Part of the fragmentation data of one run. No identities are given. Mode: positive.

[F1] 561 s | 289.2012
-----
118.999/20,
121.014/100,
137.009/51,
153.004/19,
171.014/9,
223.118/4
-----

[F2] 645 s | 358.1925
-----
83.085/23,
327.178/85,
358.192/100
-----

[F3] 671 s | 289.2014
-----
118.998/16,
121.014/100,
137.009/63,
153.004/23,
205.108/18,
223.119/13,
239.113/6
-----

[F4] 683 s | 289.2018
-----
118.998/15,
121.014/100,
137.009/55,
139.006/3,
153.004/23,
171.014/11,
205.107/18,
223.118/11,
239.113/5
-----

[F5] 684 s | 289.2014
-----
118.999/14,
121.014/100,
137.009/56,
153.004/19,
155.020/7,
171.014/8,
205.108/22,
223.119/13,
239.114/6,
289.201/5
-----

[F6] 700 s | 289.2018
-----
118.999/14,
121.014/100,
137.009/54,
153.004/21,
155.020/7,
171.015/9,
205.108/19,
221.104/4,
223.118/11,
239.114/5,
289.202/4
-----

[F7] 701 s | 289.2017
-----
104.983/7,
118.998/17,
121.014/100,
137.009/57,
139.005/3,
153.004/20,
155.020/6,
205.108/20,
221.103/5,
223.118/13,
239.113/5,
289.201/6
-----

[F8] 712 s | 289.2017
-----
104.983/9,
118.998/16,
121.014/100,
137.009/57,
153.004/21,
155.019/6,
171.015/9,
205.108/20,
221.103/5,
223.118/12,
239.113/5,
289.202/5
-----

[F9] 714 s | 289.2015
-----
104.983/7,
118.998/15,
121.014/100,
123.011/5,
137.009/58,
153.003/18,
155.019/6,
171.014/8,
205.108/20,
221.103/6,
223.119/11,
239.113/4,
289.202/5
-----

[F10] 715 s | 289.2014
-----
104.983/8,
118.998/15,
121.014/100,
137.009/57,
153.004/19,
155.019/6,
171.014/8,
205.108/19,
221.103/6,
223.119/12,
239.113/5,
289.202/5
-----

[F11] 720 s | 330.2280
-----
77.006/5,
121.014/100,
137.009/63,
153.004/28,
205.108/16,
223.119/11,
289.202/24,
307.212/30
-----

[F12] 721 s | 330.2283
-----
77.006/5,
121.014/100,
137.009/53,
153.003/22,
205.108/15,
223.119/10,
289.201/24,
307.212/28
-----

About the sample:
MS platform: impact II
Run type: blank
Dataset: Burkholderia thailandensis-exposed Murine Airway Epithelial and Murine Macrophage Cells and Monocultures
